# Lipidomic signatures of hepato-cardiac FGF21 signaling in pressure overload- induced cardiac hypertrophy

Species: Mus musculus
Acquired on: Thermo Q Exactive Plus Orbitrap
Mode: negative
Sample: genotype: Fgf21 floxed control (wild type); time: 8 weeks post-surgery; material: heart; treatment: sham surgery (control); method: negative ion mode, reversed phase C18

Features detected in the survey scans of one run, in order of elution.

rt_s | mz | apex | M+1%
556 | 212.9102 | 1.0e5 | -
556 | 247.8239 | 9.7e4 | -
556 | 533.0426 | 7.6e4 | -
556 | 243.9529 | 7.6e4 | -
556 | 305.0231 | 7.0e4 | -
556 | 217.8777 | 6.4e4 | -
556 | 453.0185 | 6.3e4 | -
556 | 565.0490 | 6.3e4 | -
556 | 235.1449 | 6.0e4 | -
556 | 215.8454 | 6.0e4 | -
558 | 188.8866 | 4.0e5 | -
558 | 244.8971 | 3.2e5 | -
558 | 245.8947 | 2.1e5 | -
558 | 200.8505 | 9.3e4 | -
558 | 770.5719 | 7.4e4 | -
558 | 226.9087 | 6.4e4 | -
559 | 183.9162 | 1.2e5 | -
559 | 227.9066 | 1.1e5 | -
559 | 234.9292 | 8.8e4 | -
559 | 180.9883 | 7.9e4 | -
559 | 218.1293 | 5.9e4 | -
560 | 359.8462 | 1.0e5 | -
560 | 307.0023 | 7.1e4 | -
560 | 244.9170 | 5.9e4 | -
560 | 158.8919 | 3.4e5 | -
560 | 203.9402 | 1.9e5 | -
560 | 216.8790 | 1.6e5 | -
560 | 164.8880 | 1.0e5 | -
560 | 319.0025 | 6.2e4 | -
560 | 224.9964 | 6.0e4 | -
561 | 161.8883 | 7.5e4 | -
561 | 835.6066 | 7.4e4 | -
561 | 333.0186 | 6.9e4 | -
561 | 265.0107 | 6.7e4 | -
561 | 423.0083 | 6.4e4 | -
562 | 868.6087 | 2.1e5 | 66
562 | 342.8558 | 9.9e4 | -
563 | 202.9389 | 3.2e5 | -
563 | 198.9410 | 2.7e5 | -
563 | 726.5459 | 1.0e5 | -
563 | 180.9725 | 7.6e4 | -
564 | 834.6035 | 1.4e5 | -
564 | 162.8873 | 6.7e4 | -
564 | 230.9313 | 6.3e4 | -
564 | 713.5331 | 1.3e5 | -
564 | 233.9303 | 7.6e4 | -
565 | 844.5959 | 1.2e5 | -
565 | 204.9886 | 8.7e4 | -
565 | 365.0247 | 6.5e4 | -
565 | 159.9776 | 6.0e4 | -
565 | 356.9994 | 5.9e4 | -
566 | 1141.8443 | 1.6e5 | -
566 | 1029.5383 | 6.7e4 | -
566 | 577.0318 | 6.0e4 | -
567 | 712.5295 | 2.8e5 | -
567 | 178.8576 | 2.1e5 | -
567 | 381.0199 | 7.4e4 | -
568 | 815.6296 | 4.2e5 | 48
568 | 210.8477 | 1.7e5 | -
568 | 605.0267 | 6.3e4 | -
570 | 920.4202 | 1.9e5 | 33
570 | 917.4212 | 1.4e5 | 92
570 | 208.8483 | 8.0e4 | -
570 | 393.0200 | 7.8e4 | -
570 | 858.4604 | 7.7e4 | -
570 | 206.8783 | 7.1e4 | -
571 | 765.5859 | 3.1e5 | -
571 | 916.4201 | 6.8e4 | -
573 | 838.5969 | 3.2e5 | 66
573 | 296.9993 | 7.4e4 | -
573 | 513.0192 | 6.3e4 | -
573 | 539.0349 | 6.2e4 | -
574 | 210.8477 | 1.6e5 | -
574 | 766.5891 | 9.8e4 | -
574 | 413.0257 | 9.1e4 | -
574 | 327.2332 | 7.8e4 | -
574 | 293.1797 | 7.8e4 | -
574 | 591.0475 | 6.2e4 | -
574 | 573.0568 | 5.9e4 | -
574 | 1027.8666 | 4.2e5 | 76
574 | 581.5269 | 3.9e5 | -
574 | 725.6422 | 3.2e5 | 42
574 | 1327.0745 | 1.0e5 | -
574 | 914.4222 | 1.0e5 | -
574 | 850.4692 | 1.0e5 | 72
574 | 922.4233 | 9.9e4 | -
574 | 595.0232 | 9.8e4 | -
574 | 775.2528 | 8.9e4 | -
574 | 709.6469 | 8.8e4 | -
574 | 773.8350 | 8.8e4 | -
574 | 906.4613 | 8.4e4 | -
574 | 859.6186 | 7.8e4 | -
574 | 1143.8502 | 7.7e4 | -
574 | 521.0438 | 6.8e4 | -
574 | 495.0288 | 6.3e4 | -
574 | 587.0355 | 6.0e4 | -
576 | 922.4761 | 3.0e5 | -
576 | 326.1882 | 2.8e5 | -
576 | 353.0252 | 8.4e4 | -
576 | 550.5114 | 7.5e4 | -
576 | 187.0966 | 6.7e4 | -
576 | 701.5845 | 8.7e4 | -
576 | 1100.7358 | 7.1e4 | -
576 | 621.0385 | 6.4e4 | -
576 | 211.8462 | 6.1e4 | -
576 | 527.0349 | 5.9e4 | -
577 | 842.5326 | 2.7e5 | -
577 | 325.1809 | 2.3e5 | -
577 | 1142.8474 | 1.6e5 | -
577 | 925.4781 | 1.4e5 | -
577 | 1326.0715 | 1.3e5 | -
577 | 956.4330 | 1.2e5 | -
577 | 353.2006 | 9.6e4 | -
577 | 651.4493 | 9.2e4 | -
577 | 245.0042 | 9.0e4 | -
577 | 779.5592 | 7.2e4 | -
577 | 525.0189 | 6.1e4 | -
578 | 206.8500 | 1.8e5 | -
578 | 900.4866 | 1.4e5 | 70
578 | 1029.8731 | 1.1e5 | -
578 | 1007.8983 | 9.7e4 | 52
578 | 184.8576 | 7.8e4 | -
578 | 317.0067 | 7.1e4 | -
578 | 481.3325 | 6.8e4 | -
578 | 892.6087 | 6.7e4 | -
578 | 211.8493 | 1.2e5 | -
578 | 181.8561 | 9.4e4 | -
578 | 264.9908 | 6.8e4 | -
578 | 429.0370 | 5.9e4 | -
579 | 729.6161 | 3.7e5 | 54
579 | 746.6153 | 3.7e5 | 32
579 | 174.8598 | 3.5e5 | -
579 | 179.8590 | 2.9e5 | -
579 | 159.9744 | 2.9e5 | -
579 | 550.5212 | 2.6e5 | 28
579 | 473.2828 | 2.5e5 | 33
579 | 582.5304 | 1.8e5 | 26
579 | 904.4813 | 1.7e5 | 83
579 | 843.5354 | 1.5e5 | -
579 | 586.4978 | 1.5e5 | -
579 | 650.4466 | 1.3e5 | -
579 | 726.4022 | 1.0e5 | -
579 | 722.4024 | 8.7e4 | -
579 | 593.0438 | 7.7e4 | -
579 | 727.4036 | 7.5e4 | -
579 | 509.0445 | 6.0e4 | -
580 | 177.8589 | 3.5e5 | -
580 | 212.8486 | 2.9e5 | -
580 | 182.8605 | 2.5e5 | -
580 | 209.8490 | 2.2e5 | -
580 | 182.8555 | 2.0e5 | -
580 | 210.8478 | 1.9e5 | -
580 | 176.8583 | 1.9e5 | -
580 | 180.8548 | 1.5e5 | -
580 | 728.4022 | 1.3e5 | -
580 | 214.8507 | 1.2e5 | -
580 | 156.9798 | 1.2e5 | -
580 | 150.8883 | 1.1e5 | -
580 | 725.4019 | 9.0e4 | -
580 | 212.8449 | 7.0e4 | -
580 | 595.0226 | 6.8e4 | -
580 | 154.9914 | 6.0e4 | -
581 | 214.8457 | 1.2e5 | -
582 | 161.9124 | 1.2e5 | -
583 | 584.5265 | 1.1e5 | -
583 | 952.4866 | 7.4e4 | -
583 | 628.5530 | 9.8e4 | -
583 | 844.5942 | 8.4e4 | -
583 | 301.0120 | 5.9e4 | -
584 | 953.4857 | 1.1e5 | 74
584 | 268.9858 | 6.3e4 | -
585 | 433.0119 | 8.1e4 | -
586 | 840.6232 | 8.2e4 | -
588 | 330.8576 | 2.2e5 | -
590 | 791.6015 | 4.1e5 | 29
590 | 1235.8008 | 6.7e4 | 67
590 | 244.9039 | 6.5e4 | -
592 | 804.5775 | 1.3e5 | -
592 | 854.5930 | 1.2e5 | 62
592 | 230.9882 | 6.7e4 | -
592 | 455.0144 | 6.1e4 | -
593 | 202.8564 | 1.1e5 | -
594 | 217.8777 | 2.4e5 | -
594 | 216.8532 | 1.5e5 | -
594 | 675.5173 | 1.1e5 | -
594 | 182.9184 | 6.8e4 | -
595 | 894.6249 | 3.3e5 | 60
595 | 171.8843 | 1.5e5 | -
595 | 226.9088 | 8.5e4 | -
595 | 215.8454 | 7.9e4 | -
595 | 228.9053 | 6.1e4 | -
595 | 198.8636 | 2.1e5 | -
595 | 200.8505 | 1.6e5 | -
595 | 376.8364 | 8.7e4 | -
595 | 219.8749 | 8.2e4 | -
595 | 247.8923 | 8.0e4 | -
595 | 274.8961 | 7.0e4 | -
596 | 674.5141 | 2.9e5 | -
597 | 190.8584 | 8.8e4 | -
597 | 805.5809 | 7.1e4 | -
